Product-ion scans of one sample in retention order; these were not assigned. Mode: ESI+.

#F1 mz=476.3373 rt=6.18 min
Strong, above 25% of base peak | 172.0820,181.0879,324.2119,343.1861
Weak, below 25% | 124.9671,190.0938,215.1037,324.7132,344.1886,361.1975

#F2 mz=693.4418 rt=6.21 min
Strong, above 25% of base peak | 343.1858,371.1823,389.1925,407.2049
Weak, below 25% | 344.1907,361.1982,372.1848,390.1968,408.2085,693.4410

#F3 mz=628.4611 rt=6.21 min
Strong, above 25% of base peak | 327.2202
Weak, below 25% | 325.2044,328.2237

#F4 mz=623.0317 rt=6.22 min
Strong, above 25% of base peak | 477.9848,540.0044,558.0153,623.0319
Weak, below 25% | 331.9449,393.9637,413.9719,415.9680,455.9833,475.9903

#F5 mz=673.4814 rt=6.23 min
Strong, above 25% of base peak | 309.2087,327.2198,369.2325,370.2359
Weak, below 25% | 310.2121,325.2041,328.2238

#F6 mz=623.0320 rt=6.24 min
Strong, above 25% of base peak | 477.9849,540.0043,623.0314
Weak, below 25% | 331.9452,393.9642,413.9717,415.9668,455.9824,475.9912,558.0153

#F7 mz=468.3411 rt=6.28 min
Strong, above 25% of base peak | 294.3047
Weak, below 25% | 98.9575,154.9898,295.3079,312.3157,313.3194,392.2866,448.3147,466.3252

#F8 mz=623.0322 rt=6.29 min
Strong, above 25% of base peak | 477.9849,540.0045,623.0320
Weak, below 25% | 393.9636,413.9706,415.9660,455.9825,475.9900,541.0075,558.0150

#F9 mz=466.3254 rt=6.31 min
Strong, above 25% of base peak | 294.3048
Weak, below 25% | 154.9899,295.3082,312.3161,313.3195,392.2857,448.3144,466.3246

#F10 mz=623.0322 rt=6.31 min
Strong, above 25% of base peak | 477.9860,540.0041,623.0320
Weak, below 25% | 331.9443,393.9643,413.9713,415.9667,455.9836,475.9904,558.0150

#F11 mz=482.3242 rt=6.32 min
Strong, above 25% of base peak | 358.2999,418.3220,422.3009,423.3054,482.3243
Weak, below 25% | 343.1843,359.3062,407.2771,419.3298,424.3027

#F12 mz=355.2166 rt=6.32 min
Strong, above 25% of base peak | 355.2153
Weak, below 25% | 94.0446,95.0582,106.0592,133.0792,147.0981,149.1108,201.0264,343.1866,353.1960

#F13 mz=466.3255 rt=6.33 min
Strong, above 25% of base peak | 294.3047,295.3086
Weak, below 25% | 154.9900,312.3162,313.3210,392.2857,448.3135,463.2377,464.2324,466.3251

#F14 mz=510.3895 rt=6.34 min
Strong, above 25% of base peak | 104.0810,184.0553,510.3895
Weak, below 25% | 86.0683,105.0845,124.9762,166.0430,185.0586

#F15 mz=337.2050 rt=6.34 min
Strong, above 25% of base peak | 337.2054
Weak, below 25% | 95.0594,105.0409,133.0760,147.0909,157.0817,181.0732,213.1473,241.0872,296.3212

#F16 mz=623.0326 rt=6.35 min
Strong, above 25% of base peak | 477.9852,540.0045,623.0319
Weak, below 25% | 393.9646,413.9720,415.9674,455.9834,475.9901,541.0067,558.0165

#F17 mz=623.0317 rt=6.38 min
Strong, above 25% of base peak | 325.2044,477.9861,540.0040,558.0156,623.0317
Weak, below 25% | 393.9641,413.9712,455.9830,475.9893,541.0060

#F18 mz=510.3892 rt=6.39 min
Strong, above 25% of base peak | 104.0809,184.0552,510.3888
Weak, below 25% | 86.0683,105.0841,124.9761,166.0433,185.0586

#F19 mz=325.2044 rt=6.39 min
Strong, above 25% of base peak | 325.2051
Weak, below 25% | 93.0422,119.0606,133.0781,143.0632,145.0778,147.0962,159.0965,171.0956,199.1305

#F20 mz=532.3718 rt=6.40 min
Strong, above 25% of base peak | 473.2965,474.3002
Weak, below 25% | 86.0687,104.0812,146.9593,429.2695,475.3022,532.3708

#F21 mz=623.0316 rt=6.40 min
Strong, above 25% of base peak | 477.9857,540.0041,558.0160,623.0317
Weak, below 25% | 331.9458,393.9637,413.9709,415.9671,455.9828,475.9898

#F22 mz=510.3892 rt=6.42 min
Strong, above 25% of base peak | 104.0809,184.0552,510.3894
Weak, below 25% | 86.0680,105.0836,124.9761,166.0431,185.0583

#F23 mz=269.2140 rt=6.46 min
Strong, above 25% of base peak | 105.0440,119.0610,131.0622,133.0784,145.0794,157.0804,159.0960,171.0972,199.1306,269.2137

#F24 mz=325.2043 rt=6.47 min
Strong, above 25% of base peak | 105.0439,107.0599,119.0621,145.0790,147.0958,157.0797,159.0961,171.0970,199.1307,325.2043

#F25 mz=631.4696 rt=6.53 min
Strong, above 25% of base peak | 327.2196,328.2237
Weak, below 25% | 325.2039,326.2080,329.2307

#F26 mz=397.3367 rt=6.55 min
Strong, above 25% of base peak | 115.0621
Weak, below 25% | 70.0347,97.0473,116.0641,141.0441,291.1500,309.1622,327.2200,361.3022,379.3244

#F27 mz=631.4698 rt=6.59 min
Strong, above 25% of base peak | 325.2049,327.2206,328.2247
Weak, below 25% | 133.0778,269.2153,326.2078

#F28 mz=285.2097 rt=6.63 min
Strong, above 25% of base peak | 105.0439,107.0600,119.0613,121.0769,133.0783,145.0793,147.0961,159.0965,161.0755,285.2096

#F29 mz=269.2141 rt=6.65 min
Strong, above 25% of base peak | 105.0440,107.0595,119.0613,131.0623,133.0782,143.0633,145.0794,147.0956,157.0802,159.0964

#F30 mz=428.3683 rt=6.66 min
Strong, above 25% of base peak | 85.0000,428.3680
Weak, below 25% | 86.0036,144.0804,267.2561,311.2849,369.2917,370.2949

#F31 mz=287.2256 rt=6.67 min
Strong, above 25% of base peak | 93.0426,105.0443,107.0597,119.0612,121.0772,133.0783,145.0789,147.0957,157.0806,159.0962

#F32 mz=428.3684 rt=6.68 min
Strong, above 25% of base peak | 84.9999,428.3682
Weak, below 25% | 86.0034,144.0804,267.2556,369.2925,370.2961

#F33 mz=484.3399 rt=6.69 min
Strong, above 25% of base peak | 360.3158,484.3395
Weak, below 25% | 136.0503,146.9870,150.0678,338.3332,361.3194,409.2922,410.2979,440.2831

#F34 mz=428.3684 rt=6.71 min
Strong, above 25% of base peak | 84.9999,428.3682
Weak, below 25% | 86.0035,95.0584,144.0806,267.2562,369.2924,370.2960

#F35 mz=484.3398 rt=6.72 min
Strong, above 25% of base peak | 360.3148,484.3395
Weak, below 25% | 136.0505,146.9869,150.0675,361.3196,409.2927,410.2969,411.3023,440.2806

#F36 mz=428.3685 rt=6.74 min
Strong, above 25% of base peak | 84.9999,428.3683
Weak, below 25% | 86.0032,144.0808,267.2541,343.1823,369.2316,369.2910,370.2965

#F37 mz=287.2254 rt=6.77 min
Strong, above 25% of base peak | 105.0438,107.0594,119.0610,121.0776,133.0782,145.0787,157.0807,159.0972,173.1141,269.2123

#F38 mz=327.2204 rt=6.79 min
Strong, above 25% of base peak | 327.2184
Weak, below 25% | 107.0591,119.0612,121.0764,133.0773,135.0945,185.1128,199.1308,269.2124,325.2056

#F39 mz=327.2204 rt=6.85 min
Strong, above 25% of base peak | 269.2144,327.2200
Weak, below 25% | 95.0583,107.0592,119.0603,133.0782,145.0786,147.0958,159.0968,199.1308

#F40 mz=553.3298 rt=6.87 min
Strong, above 25% of base peak | 133.0785,143.0632,157.0804,169.0823,171.0965,197.1148,211.1321,223.1319,237.1496,553.3295

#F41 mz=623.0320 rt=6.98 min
Strong, above 25% of base peak | 540.0043,623.0319
Weak, below 25% | 393.9651,413.9709,415.9672,455.9838,475.9891,477.9860,541.0087,558.0151

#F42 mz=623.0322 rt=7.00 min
Strong, above 25% of base peak | 477.9859,540.0038,623.0320
Weak, below 25% | 393.9640,413.9706,415.9666,455.9832,475.9895,541.0067,558.0148

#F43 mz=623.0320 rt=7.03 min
Strong, above 25% of base peak | 477.9852,540.0043,623.0309
Weak, below 25% | 331.9459,393.9643,413.9724,415.9670,455.9835,475.9893,558.0147

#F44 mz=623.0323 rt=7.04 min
Strong, above 25% of base peak | 477.9861,540.0046,558.0155,623.0316
Weak, below 25% | 331.9456,393.9640,413.9715,415.9671,455.9823,475.9906

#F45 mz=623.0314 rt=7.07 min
Strong, above 25% of base peak | 477.9852,540.0038,558.0148,623.0314
Weak, below 25% | 331.9450,393.9651,413.9718,415.9661,455.9827,475.9887

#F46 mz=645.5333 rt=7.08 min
Strong, above 25% of base peak | 264.2565,280.2521,327.2204,339.1849,341.1997,502.4957,503.4986,520.5052,521.5108
Weak, below 25% | 328.2238

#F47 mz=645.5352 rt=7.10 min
Strong, above 25% of base peak | 264.2552,280.2531,327.2190,341.2009,502.4974,503.4976,520.5057,521.5095
Weak, below 25% | 265.2585,339.1841

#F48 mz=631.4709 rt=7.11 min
Strong, above 25% of base peak | 327.2199
Weak, below 25% | 325.2029,326.2074,328.2234,329.2290

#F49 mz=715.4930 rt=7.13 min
Strong, above 25% of base peak | 369.2324
Weak, below 25% | 184.0553,351.2208,352.2262,370.2365,371.2377,411.2450

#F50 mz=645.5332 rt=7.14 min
Strong, above 25% of base peak | 264.2553,280.2533,327.2201,502.4948,503.4986,520.5052,521.5103
Weak, below 25% | 265.2575,341.2009,518.4924

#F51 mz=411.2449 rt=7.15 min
Strong, above 25% of base peak | 351.2199,369.2328,370.2366
Weak, below 25% | 105.0439,107.0591,119.0618,145.0798,147.0955,159.0968,199.1283

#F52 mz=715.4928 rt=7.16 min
Strong, above 25% of base peak | 369.2324
Weak, below 25% | 184.0555,325.2650,351.2209,370.2363,371.2412,411.2433

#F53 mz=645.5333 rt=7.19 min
Strong, above 25% of base peak | 264.2565,280.2505,327.2189,341.1993,502.4958,503.4997,520.5057,521.5096
Weak, below 25% | 339.1838,522.5193

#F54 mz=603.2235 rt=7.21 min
Strong, above 25% of base peak | 498.2014,499.2083,500.2149,527.2048,528.2058,603.2231
Weak, below 25% | 520.2110,529.2106,543.2001,544.2062

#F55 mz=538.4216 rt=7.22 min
Strong, above 25% of base peak | 104.0807,184.0551,538.4216
Weak, below 25% | 86.0676,105.0834,124.9759,166.0430,185.0574,343.1862

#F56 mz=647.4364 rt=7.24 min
Strong, above 25% of base peak | 264.2559,343.1857,361.1979,502.4951,520.5068
Weak, below 25% | 344.1901,362.1992,503.4999,521.5087,645.4504

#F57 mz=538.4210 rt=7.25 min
Strong, above 25% of base peak | 104.0809,124.9761,184.0551,538.4204
Weak, below 25% | 86.0685,105.0836,166.0405,185.0565,264.2560,343.1823

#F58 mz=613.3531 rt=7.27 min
Strong, above 25% of base peak | 145.0797,149.0751,211.1320,223.1309,225.1484,235.1309,263.1298,319.1955,553.3287,554.3333

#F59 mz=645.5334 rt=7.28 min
Strong, above 25% of base peak | 264.2556,280.2525,327.2198,341.1999,502.4951,503.4987,520.5063,521.5082
Weak, below 25% | 500.4778,518.4919

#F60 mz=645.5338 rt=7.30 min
Strong, above 25% of base peak | 264.2565,280.2510,327.2205,341.1989,502.4956,503.5003,520.5051,521.5114,522.5193
Weak, below 25% | 339.1820

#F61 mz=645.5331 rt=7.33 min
Strong, above 25% of base peak | 264.2558,280.2510,327.2197,341.1989,502.4945,503.5004,520.5040,521.5101
Weak, below 25% | 339.1854,643.4315

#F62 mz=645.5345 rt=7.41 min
Strong, above 25% of base peak | 264.2567,280.2512,327.2203,341.2001,502.4954,503.4978,518.4921,520.5063,521.5098,522.5209

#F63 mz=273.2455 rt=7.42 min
Strong, above 25% of base peak | 93.0426,95.0583,105.0438,107.0597,109.0755,119.0611,121.0770,133.0784,149.1112,161.1124

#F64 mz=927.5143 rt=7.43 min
Strong, above 25% of base peak | 927.5124
Weak, below 25% | 184.0551,390.0235,566.5505,651.2971,652.3067,679.3316,680.3441,765.4697,925.5517

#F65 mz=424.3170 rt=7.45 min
Strong, above 25% of base peak | 424.3164
Weak, below 25% | 136.0503,150.0676,178.1017,206.1343,220.1514,346.3008,360.3157,361.3186,409.2902

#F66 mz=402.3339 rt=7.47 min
Strong, above 25% of base peak | 338.3327
Weak, below 25% | 108.0220,339.3359

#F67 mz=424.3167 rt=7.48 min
Strong, above 25% of base peak | 424.3165
Weak, below 25% | 136.0507,150.0674,178.1018,206.1352,220.1517,346.3001,360.3161,361.3192,409.2928

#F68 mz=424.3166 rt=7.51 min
Strong, above 25% of base peak | 424.3172
Weak, below 25% | 109.0244,136.0512,150.0681,178.1010,220.1512,346.2969,360.3162,361.3193,422.2987

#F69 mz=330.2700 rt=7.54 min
Strong, above 25% of base peak | 95.0583,107.0597,109.0756,119.0611,121.0771,133.0782,135.0940,147.0953,161.1121,330.2699

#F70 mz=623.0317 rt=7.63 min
Strong, above 25% of base peak | 477.9862,540.0040,558.0150,623.0318
Weak, below 25% | 393.9643,413.9713,415.9659,455.9826,475.9899,541.0074

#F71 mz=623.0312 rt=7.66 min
Strong, above 25% of base peak | 477.9857,540.0038,558.0155,623.0320
Weak, below 25% | 393.9641,413.9707,415.9664,455.9830,475.9886,541.0059

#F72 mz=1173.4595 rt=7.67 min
Strong, above 25% of base peak | 587.2277,588.2316
Weak, below 25% | 589.2407,590.2491

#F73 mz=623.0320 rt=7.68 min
Strong, above 25% of base peak | 477.9862,540.0042,558.0147,623.0319
Weak, below 25% | 393.9640,413.9708,415.9671,455.9837,475.9900,541.0054

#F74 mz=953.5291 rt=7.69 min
Strong, above 25% of base peak | 953.5289
Weak, below 25% | 184.0565,305.1959,390.0238,651.3007,652.2994,653.3094,705.3488,706.3523,791.4745

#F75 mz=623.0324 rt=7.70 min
Strong, above 25% of base peak | 477.9857,540.0038,558.0145,623.0315
Weak, below 25% | 331.9444,393.9638,413.9704,415.9672,455.9840,475.9902

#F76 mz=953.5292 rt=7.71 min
Strong, above 25% of base peak | 953.5285
Weak, below 25% | 184.0551,390.0285,651.2995,652.2994,705.3489,706.3508,791.4728,950.6307,951.5676

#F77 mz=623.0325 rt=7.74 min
Strong, above 25% of base peak | 477.9866,540.0045,558.0147,623.0322
Weak, below 25% | 331.9441,393.9646,413.9709,415.9675,455.9841,475.9914

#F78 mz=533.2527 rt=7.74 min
Strong, above 25% of base peak | 515.2407,516.2447,533.2530
Weak, below 25% | 471.2490,500.2198,505.2574,517.2532,518.2277,531.3823

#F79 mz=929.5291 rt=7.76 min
Strong, above 25% of base peak | 929.5286
Weak, below 25% | 184.0544,491.2577,566.5516,653.3132,654.3177,679.3286,680.3354,767.4751,768.4828

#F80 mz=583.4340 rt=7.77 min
Strong, above 25% of base peak | 133.0785,145.0807,147.0948,149.1113,161.1112,173.1125,259.1921,307.2166,333.2344,583.4348

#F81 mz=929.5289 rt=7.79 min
Strong, above 25% of base peak | 929.5280
Weak, below 25% | 184.0549,451.2492,566.5560,567.5491,653.3174,654.3188,679.3357,731.5018,767.4642

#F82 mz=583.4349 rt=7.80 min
Strong, above 25% of base peak | 135.0932,145.0797,147.0955,173.1127,215.1618,451.2531,511.2062,527.2072,543.2346,583.4321

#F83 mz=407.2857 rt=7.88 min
Strong, above 25% of base peak | 98.9576,154.9897
Weak, below 25% | 95.0565,116.9698,123.0581,155.9953,339.2094,360.3159,361.3174,369.2321

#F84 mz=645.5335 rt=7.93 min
Strong, above 25% of base peak | 264.2546,327.2194,500.4793,502.4951,503.5018,518.4919,520.5066,521.5059,522.5219,643.4337

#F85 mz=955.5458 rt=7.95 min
Strong, above 25% of base peak | 955.5443
Weak, below 25% | 390.0258,517.2717,679.3314,680.3398,681.3464,790.5657,793.4872,794.4913

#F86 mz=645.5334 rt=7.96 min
Strong, above 25% of base peak | 264.2565,280.2519,327.2193,500.4799,502.4955,503.4980,518.4930,520.5077,522.5204,643.4283

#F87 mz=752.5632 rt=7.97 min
Strong, above 25% of base peak | 184.0553,361.2652,362.2707,392.2850,749.5787
Weak, below 25% | 104.0818,185.0574,203.1628,307.2895,750.5572

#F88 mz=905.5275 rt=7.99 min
Strong, above 25% of base peak | 905.5287
Weak, below 25% | 184.0544,313.2621,538.5109,561.4597,587.5540,653.3134,654.3146,656.3369,902.6585

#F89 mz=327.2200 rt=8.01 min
Strong, above 25% of base peak | 93.0421,95.0588,107.0597,109.0753,119.0613,121.0767,135.0940,147.0966,149.1116,327.2217

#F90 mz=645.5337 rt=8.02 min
Strong, above 25% of base peak | 264.2555,327.2199,341.1998,500.4793,502.4930,518.4885,520.5080,521.5135,522.5212,643.4343

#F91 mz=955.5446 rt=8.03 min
Strong, above 25% of base peak | 955.5452
Weak, below 25% | 307.2189,653.3163,654.3220,655.3162,679.3238,705.3483,706.3455,793.4896,794.4904

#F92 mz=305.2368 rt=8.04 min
Strong, above 25% of base peak | 95.0582,105.0437,107.0599,119.0613,121.0773,133.0789,135.0942,145.0793,159.0961,161.1129

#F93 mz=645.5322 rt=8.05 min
Strong, above 25% of base peak | 264.2552,280.2526,327.2186,341.1996,500.4803,502.4949,518.4900,520.5043,521.5102,522.5234

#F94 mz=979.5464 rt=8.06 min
Strong, above 25% of base peak | 979.5454
Weak, below 25% | 184.0543,347.0879,677.3154,678.3141,679.3314,705.3427,706.3394,783.5312,817.4857

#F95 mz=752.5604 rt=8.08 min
Strong, above 25% of base peak | 184.0544,361.2672,362.2708,565.4818
Weak, below 25% | 104.0807,203.1618,307.2896,392.2823,749.5815,750.5953

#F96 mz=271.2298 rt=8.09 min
Strong, above 25% of base peak | 93.0426,105.0436,107.0596,119.0613,121.0767,133.0781,145.0794,147.0952,159.0963,161.1118

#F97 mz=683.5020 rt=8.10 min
Strong, above 25% of base peak | 84.9996,293.2133,353.2378
Weak, below 25% | 95.0575,161.1126,285.2305,294.2198,327.2174,355.1781,680.5899

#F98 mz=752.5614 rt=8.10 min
Strong, above 25% of base peak | 184.0547,361.2652,392.2854
Weak, below 25% | 203.1625,362.2678,363.2764,393.2877,397.2330,565.4847,749.5751

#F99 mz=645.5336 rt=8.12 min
Strong, above 25% of base peak | 264.2555,327.2197,341.1999,502.4940,503.4984,518.4915,520.5054,521.5114,522.5208,643.4312

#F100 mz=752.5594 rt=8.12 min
Strong, above 25% of base peak | 184.0546,361.2664,362.2700,392.2862
Weak, below 25% | 185.0593,203.1616,307.2888,611.5322,694.4866,749.6048

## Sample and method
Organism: Sarcophyton glaucum
Instrument: maXis
Sample: material: soft coral tissue, dried; genotype: clade D; method: C18 reverse phase, ESI positive, maXis; latitude and longitude as deposited: 7.18 N, 134.36 E; extract: dichloromethane-methanol (1:1)
Project: Sarcophyton coral samples from Palau
